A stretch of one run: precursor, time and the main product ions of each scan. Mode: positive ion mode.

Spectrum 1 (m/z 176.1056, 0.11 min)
176.1056:100 135.0792:94 82.0540:57 134.0731:46 95.0619:24 94.0530:23 108.0698:17 83.0610:14 88.0230:13 161.0841:11 120.0573:11 86.0250:9 87.0454:8 93.0462:8

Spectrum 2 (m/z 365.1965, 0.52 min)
195.1228:100 240.1803:82 196.1260:12 246.9897:12 241.1836:11 239.1490:10 89.0603:9 240.1570:6 203.0553:5 133.0871:5 258.9927:3 228.9817:3 140.0699:3 161.0204:3

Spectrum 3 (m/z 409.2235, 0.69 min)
239.1487:100 284.2065:66 167.0701:17 133.0858:16 89.0603:16 285.2101:11 240.1523:11 168.0757:6 140.0688:3 211.0984:2

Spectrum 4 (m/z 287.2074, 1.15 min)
245.0442:100 287.2072:54 182.1544:29 90.9771:24 135.0455:11 271.1230:11 130.0989:9 228.1626:9 220.9375:9 123.0455:8 139.0407:7 158.0942:7 184.1716:7 114.1040:7

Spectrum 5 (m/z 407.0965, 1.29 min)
407.0968:100 283.1748:46 303.0862:18 328.2315:17 133.0860:16 287.1508:13 89.0610:11 151.0411:9 177.1144:7 304.0935:7 327.1433:4 104.0720:3 329.2425:3 142.9395:3

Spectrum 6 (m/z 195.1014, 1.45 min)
195.1035:100 89.0602:46 107.0858:38 149.0960:38 135.0804:36 135.0440:30 177.0911:29 179.0687:22 151.0753:21 99.0445:20 109.0651:20 131.0856:18 137.0597:17 93.0703:16

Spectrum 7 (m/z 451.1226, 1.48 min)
451.1220:100 139.0390:38 123.0442:24 331.1728:20 327.2010:15 303.0856:10 291.0861:10 372.2600:9 165.0551:9 151.0394:9 133.0877:6 89.0611:6 147.0459:5 251.1524:4

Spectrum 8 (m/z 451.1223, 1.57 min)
139.0389:100 331.1726:61 123.0443:53 165.0548:21 327.2033:20 85.0297:16 291.0910:14 89.0611:13 372.2660:12 133.0876:11 332.1817:11 273.0781:9 147.0446:7 371.1684:6

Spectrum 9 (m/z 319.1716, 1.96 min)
319.1725:100 201.1120:30 99.0444:3 177.0545:3 151.0393:2 267.1622:2 111.0817:2 83.0868:2 123.0818:2 149.0618:2 265.1477:2 95.0505:2 135.0824:2 109.0663:2

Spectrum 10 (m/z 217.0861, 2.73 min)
217.0889:100 156.0569:32 202.0624:19 177.0911:13 189.0910:10 159.0805:8 131.0858:5 184.0520:5 159.1190:5 174.0674:5 157.1009:5 95.0861:5 157.0642:5 164.0855:4

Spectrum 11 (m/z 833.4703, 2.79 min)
833.4694:100 181.0494:1

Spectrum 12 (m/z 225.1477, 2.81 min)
225.1461:100 207.1378:76 99.0445:34 137.0960:26 123.0807:25 149.0961:22 167.1066:21 109.1015:21 121.1013:16 107.0858:16 95.0859:15 189.1272:15 95.0496:15 161.0961:15

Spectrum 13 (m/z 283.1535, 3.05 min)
265.1432:100 99.0445:79 223.1326:79 283.1569:60 247.1328:59 253.1061:59 205.1223:46 101.0601:44 109.0651:31 163.1116:28 95.0859:27 137.0961:25 95.0496:22 266.1505:22

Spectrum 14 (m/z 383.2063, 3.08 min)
117.0548:100 383.2101:80 99.0444:29 267.1203:28 184.0733:22 123.0436:17 123.0805:13 109.0651:12 89.0602:12 365.1966:11 165.0910:11 95.0496:10 125.0962:10 101.0602:10

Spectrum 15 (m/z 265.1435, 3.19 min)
265.1420:100 99.0445:56 165.0908:54 93.0703:39 109.0651:36 173.0597:36 95.0859:33 123.0805:31 205.0860:29 85.0652:29 247.1325:29 121.1013:28 119.0856:28 135.0804:27

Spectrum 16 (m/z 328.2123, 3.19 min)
99.0446:100 95.0859:89 123.0806:80 125.0962:79 137.0598:75 265.1432:74 107.0857:73 81.0705:71 109.0651:66 97.0652:64 93.0704:60 111.0806:55 328.2172:55 95.0497:54

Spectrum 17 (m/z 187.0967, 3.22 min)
111.0443:100 101.0601:95 187.0988:77 129.0547:66 83.0497:31 147.0653:17 95.0859:12 141.0908:10 81.0705:9 145.0648:9 88.0221:9 123.0806:9 169.0863:8 112.0475:8

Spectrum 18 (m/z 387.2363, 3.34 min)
387.2354:100 99.0444:9 125.0962:6 167.0725:6 291.1954:5 95.0859:5 137.0597:5 307.1891:5 109.0650:5 181.0498:5 325.2044:5 107.0859:5 81.0712:4 121.1016:4

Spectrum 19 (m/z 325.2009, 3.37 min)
99.0445:100 325.2039:94 109.0652:80 125.0963:79 123.0807:78 107.0859:70 95.0859:67 93.0704:62 127.1120:61 135.0807:57 133.1012:53 109.1016:53 95.0496:52 81.0704:51

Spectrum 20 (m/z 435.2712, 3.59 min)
377.2316:100 125.0962:92 173.1173:92 167.0702:85 417.2625:81 109.1013:78 335.1818:74 107.0859:61 181.0493:59 109.0656:53 217.1460:52 99.0444:52 93.0702:49 95.0863:48

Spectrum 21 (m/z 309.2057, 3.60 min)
309.2087:100 99.0445:43 123.0806:36 107.0859:32 137.0598:31 291.2000:30 163.1116:29 109.0650:28 93.0704:27 125.0962:27 121.1013:25 162.0676:25 109.1016:23 105.0702:23

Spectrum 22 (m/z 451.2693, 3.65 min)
451.2677:100 335.1824:47 393.2245:16 336.1859:11 251.1251:9 309.1664:7 377.1928:6 433.2569:6 394.2275:4 349.1983:3 125.0947:2 291.1549:2 137.0594:2 165.0893:2

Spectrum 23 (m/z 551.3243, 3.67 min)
551.3214:100 184.0732:10 435.2427:10 89.0603:9 493.2755:9 137.0600:8 309.1726:8 140.0682:7 335.1818:6 251.1253:6 167.0722:6 125.0963:6 133.0859:6 393.2271:5

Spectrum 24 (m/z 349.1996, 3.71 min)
349.1985:100 99.0445:5 251.1252:5 125.0963:4 333.2109:4 107.0860:3 95.0861:3 109.0651:3 123.0808:3 183.1017:3 101.0602:3 93.0705:3 135.0803:3 149.0963:2

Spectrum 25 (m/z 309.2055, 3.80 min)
309.2088:100 107.0858:71 99.0445:69 291.2000:66 123.0806:63 127.1119:58 125.0961:54 99.0809:51 109.1015:48 109.0652:47 95.0860:47 93.0703:44 81.0705:42 119.0857:41

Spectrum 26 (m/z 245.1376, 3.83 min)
125.0963:100 97.1016:97 189.1121:90 124.0871:62 83.0861:37 226.1800:33 107.0859:32 81.0704:17 171.1023:16 135.0805:14 95.0860:13 93.0703:12 79.0555:12 126.1009:12

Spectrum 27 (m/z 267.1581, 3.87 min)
267.1566:100 99.0445:17 107.0859:15 123.0806:15 81.0706:15 95.0861:15 209.1171:14 249.1490:14 93.0703:13 109.1015:11 109.0650:11 149.0961:11 121.1012:11 233.1536:11

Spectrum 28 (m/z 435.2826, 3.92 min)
435.2781:100 99.0447:5 167.0701:5 293.1404:5 95.0861:5 125.0964:4 377.2315:4 209.0805:4 177.0545:4 93.0705:4 123.0804:3 109.0651:3 107.0859:3 95.0497:3

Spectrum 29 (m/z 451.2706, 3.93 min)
451.2686:100 125.0963:10 419.2418:10 433.2585:10 249.1465:8 99.0445:8 107.0859:7 309.1665:7 245.1375:6 123.0433:6 137.0597:6 165.0905:6 251.1295:6 123.0809:5

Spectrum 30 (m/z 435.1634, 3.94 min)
435.1637:100 125.0963:5 167.0701:5 99.0446:5 209.0798:4 107.0858:4 95.0860:3 81.0706:3 123.0821:3 149.0964:3 149.0598:3 109.0652:3 293.1351:3 181.0518:3

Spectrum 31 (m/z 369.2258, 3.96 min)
369.2253:100 123.0806:11 107.0859:11 125.0963:11 81.0705:10 109.1015:10 95.0861:10 99.0445:10 119.0859:9 209.1168:8 183.1019:8 93.0705:8 121.1014:7 165.0912:7

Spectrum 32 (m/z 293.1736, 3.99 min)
293.1771:100 93.0704:43 107.0859:40 99.0445:38 123.0806:38 123.0419:35 95.0861:35 119.0856:28 109.0652:28 133.1013:28 121.1014:28 149.0961:28 99.0808:28 81.0704:27

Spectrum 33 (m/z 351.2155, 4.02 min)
351.2142:100 95.0861:14 123.0809:9 99.0446:9 81.0705:8 109.0652:8 107.0859:8 93.0704:8 125.0963:7 333.2105:6 149.0961:6 95.0495:6 145.1017:6 119.0858:5

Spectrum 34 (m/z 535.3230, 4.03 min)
535.3289:100 335.1829:6 125.0962:6 309.1663:5 477.2866:5 109.0652:5 419.2458:5 107.0858:5 517.3170:5 81.0705:4 379.2104:4 89.0603:4 123.0811:4 137.0596:4

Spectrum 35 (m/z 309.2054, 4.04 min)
309.2093:100 107.0859:75 291.2001:70 99.0445:68 123.0806:66 125.0963:65 95.0860:65 81.0705:61 93.0704:58 99.0809:57 133.1012:54 121.1015:50 109.1015:50 125.0599:48

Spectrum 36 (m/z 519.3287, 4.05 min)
125.0962:100 107.0858:90 447.2928:88 461.2939:67 95.0861:67 123.0806:66 93.0703:63 99.0446:62 95.0498:59 111.0809:59 109.0651:58 137.0613:58 133.1027:57 81.0711:55

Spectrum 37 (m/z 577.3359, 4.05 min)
577.3350:100 125.0964:14 463.2657:12 123.0809:11 227.1276:11 83.0861:11 95.0859:10 175.0985:9 111.0808:9 213.1117:9 107.0858:8 189.1143:8 89.0602:8 97.0653:7

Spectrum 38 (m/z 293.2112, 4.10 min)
293.2153:100 151.1118:55 209.1171:52 107.0859:47 95.0861:46 95.0496:43 149.0961:37 81.0705:37 93.0704:36 123.0807:36 99.0809:34 99.0445:29 109.1015:29 275.2050:29

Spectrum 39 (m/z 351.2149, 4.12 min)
351.2140:100 107.0856:4 123.0805:3 333.2094:3 99.0445:3 95.0859:3 81.0704:3 119.0857:3 93.0702:2 109.0652:2 125.0977:2 109.1026:2 151.1119:2 95.0497:2

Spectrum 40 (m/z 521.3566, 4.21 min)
521.3518:100 125.0964:11 123.0419:11 107.0860:9 95.0860:7 109.1015:6 123.0808:6 93.0704:6 89.0602:6 143.1072:5 99.0446:5 503.3350:5 109.0654:5 227.1271:5

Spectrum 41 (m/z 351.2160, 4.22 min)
351.2143:100 107.0858:13 99.0445:12 93.0705:11 95.0859:11 123.0807:10 109.1015:9 81.0705:9 109.0650:8 105.0703:8 125.0962:8 121.1029:8 165.0908:8 133.1015:8

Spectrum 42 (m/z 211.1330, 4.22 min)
111.0444:100 211.1361:84 149.0597:76 105.0339:45 99.0445:40 193.1253:34 153.0910:32 83.0861:32 83.0497:24 95.0861:23 133.1014:22 95.0496:21 137.0962:20 155.1068:20

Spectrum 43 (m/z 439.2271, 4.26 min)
439.2296:100 95.0861:13 211.0943:11 125.0964:11 93.0713:9 109.1016:9 251.1259:8 267.1249:8 107.0858:8 99.0456:7 111.0808:7 81.0705:7 109.0664:7 163.1121:7

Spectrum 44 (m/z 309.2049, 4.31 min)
309.2091:100 99.0456:54 291.2004:45 107.0859:38 81.0704:37 95.0859:36 93.0704:35 123.0807:34 99.0808:30 109.0651:30 121.1030:30 125.0978:30 149.0963:29 193.1222:29

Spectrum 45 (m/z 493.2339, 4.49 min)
99.0445:100 125.0964:99 107.0859:96 123.0806:72 109.1015:71 95.0860:67 93.0706:60 109.0663:56 145.1032:55 81.0713:53 121.1027:53 127.0770:52 133.1027:51 149.0982:51

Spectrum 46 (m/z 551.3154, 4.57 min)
551.3165:100 125.0963:53 107.0858:45 95.0869:34 109.0664:31 123.0806:29 123.0434:29 227.1272:29 184.0739:27 309.1679:26 189.1147:26 99.0455:25 143.1084:25 251.1294:24

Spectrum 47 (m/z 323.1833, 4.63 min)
93.0704:100 95.0860:82 81.0705:79 153.0910:79 99.0811:74 109.1015:73 135.0806:72 107.0872:69 147.1188:67 289.2211:59 123.0808:59 121.1015:56 163.1140:54 119.0858:53

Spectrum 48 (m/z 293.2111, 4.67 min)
95.0859:100 107.0858:99 151.1116:98 293.2151:97 275.2051:94 81.0705:86 93.0703:77 163.1117:77 99.0809:71 123.0807:70 109.1015:68 133.1028:66 121.1013:61 149.0961:60

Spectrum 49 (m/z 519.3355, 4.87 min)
519.3330:100 125.0963:9 107.0859:9 81.0704:9 95.0859:8 137.0598:8 93.0703:7 109.1015:7 109.0652:7 149.0958:6 121.1012:6 119.0859:6 105.0702:6 135.0804:5

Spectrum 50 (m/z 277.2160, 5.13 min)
93.0704:100 81.0704:79 135.1169:76 95.0860:75 107.0859:75 121.1013:71 149.0233:58 79.0548:53 109.1016:46 149.1324:44 105.0702:39 133.1012:34 165.0546:32 91.0547:30

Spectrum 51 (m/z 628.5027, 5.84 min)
89.0613:100 133.0879:58 284.2716:29 283.2685:24 85.1027:19 177.1150:19 85.0776:16 117.0928:15 87.0456:13 95.0872:13 81.0714:13 83.0871:11 97.1028:11 109.1029:11

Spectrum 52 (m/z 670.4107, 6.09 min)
545.4022:100 589.4284:48 590.4317:39 546.4055:35 89.0602:13 591.4343:9 133.0860:7 87.0446:5 547.4094:4 117.0911:3 85.1017:3 177.1121:3

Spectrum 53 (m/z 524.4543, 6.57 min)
89.0602:100 133.0859:58 85.1026:23 177.1124:14 507.4265:13 283.1802:11 87.0455:9 508.4368:6 495.8425:6 83.0866:4 117.0921:4 90.0640:3 97.1022:3 85.0773:3

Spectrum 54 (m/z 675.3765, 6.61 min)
675.3715:100 226.8996:84 98.9857:19 117.0915:12 146.9354:11 555.4265:10 85.0774:8 596.5237:7 89.0612:5 485.3910:5 115.0766:5 112.0884:5 175.1351:5 226.8787:4

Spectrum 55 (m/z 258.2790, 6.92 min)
258.2791:100 110.0728:12 217.1234:10 136.0885:10 175.1001:9 216.1275:9 112.0883:9 177.1160:9 149.0840:9 151.0997:8 109.0777:8 124.0887:7 137.0839:7 178.1112:7

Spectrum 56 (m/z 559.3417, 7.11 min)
279.0271:100 222.9647:84 280.0303:16 335.0898:15 204.9574:14 127.0230:7 223.9675:7 128.9245:7 95.0506:7 278.9993:6 85.0774:6 188.9795:5 281.0284:5 224.9640:5

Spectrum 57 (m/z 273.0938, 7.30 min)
273.0941:100 150.1046:8 174.0110:7 110.0730:7 233.0797:6 112.0886:6 165.0106:6 232.0725:5 230.1427:5 163.0995:5 201.1657:4 97.0771:4 95.0616:3 109.0773:3

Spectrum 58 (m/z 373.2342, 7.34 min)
327.2269:100 90.9771:79 373.2382:26 328.2300:23 255.2361:15 327.1930:4 327.1667:3 158.9645:3 340.6960:3 326.8085:3 76.0290:3 100.9728:2 193.8120:2

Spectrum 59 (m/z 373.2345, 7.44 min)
327.2271:100 90.9772:74 328.2300:29 373.2387:25 255.2354:16 334.1546:3 85.0772:2 93.9907:2 99.0077:2

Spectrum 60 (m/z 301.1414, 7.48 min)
301.1456:100 240.2358:27 80.9490:12 112.0882:10 110.0726:9 136.0879:8 138.1034:8 90.9779:8 95.0618:8 261.1117:7 190.1105:6 162.0804:6 177.1146:6 216.1276:5

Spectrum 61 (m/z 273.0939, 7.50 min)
273.0940:100 110.0718:8 150.1048:7 233.0794:6 163.1000:5 109.0776:5 137.0836:4 231.1373:4 112.0883:4 165.0096:3 124.0882:3 136.0881:3 97.0771:3 148.0882:2

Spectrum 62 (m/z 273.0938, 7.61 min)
273.0940:100 150.1042:9 110.0730:7 165.0106:6 174.0113:6 112.0884:5 109.0771:5 149.0842:5 233.0788:3 136.0880:3 148.0886:3 163.0992:3 214.1104:3 232.0719:3

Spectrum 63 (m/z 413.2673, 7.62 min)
327.2273:100 90.9780:79 373.2393:60 301.1466:46 140.0838:12 339.0288:11 159.0490:11 345.2421:11 337.9543:11 189.0170:10 178.0463:10

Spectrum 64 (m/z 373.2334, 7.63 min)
327.2269:100 90.9771:73 328.2306:32 373.2377:29 255.2368:12 327.1919:5 110.0727:3 184.9258:3 105.9195:3 284.1339:3 267.9345:3

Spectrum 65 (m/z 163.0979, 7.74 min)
83.0610:100 163.1000:99 148.0869:96 124.0871:66 107.0608:45 122.0715:27 147.0917:14 123.0919:12 123.0798:12 136.0871:10 113.9640:9 81.0454:7 121.0765:6 82.0531:6

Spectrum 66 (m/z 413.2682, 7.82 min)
413.2734:100 317.0565:59 124.0886:41 374.1216:34 301.1455:29 333.0936:28 90.9777:26 344.8028:15 292.0660:15 149.0614:13 167.0831:13 119.0868:12 362.8140:11 310.8507:9

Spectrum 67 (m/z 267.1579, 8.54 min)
244.8858:100 267.1613:94 216.8946:57 234.9051:32 245.8891:8 249.1529:8 209.1190:8 121.1020:7 250.1526:6 84.9610:6 89.0608:6 118.1001:6 220.9094:6 163.1133:5

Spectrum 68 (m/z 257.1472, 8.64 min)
140.0681:100 234.9559:17 257.1506:8 141.0726:6 197.8925:3 215.9035:3 253.8845:3 217.9631:3 84.9608:3 218.9317:2 95.0869:2 235.9155:2

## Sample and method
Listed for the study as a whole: Homo sapiens, environmental samples
MS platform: Orbitrap (Q-Exactive)
Study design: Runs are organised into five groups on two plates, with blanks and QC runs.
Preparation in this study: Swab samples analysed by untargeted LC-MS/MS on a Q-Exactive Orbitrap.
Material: swab
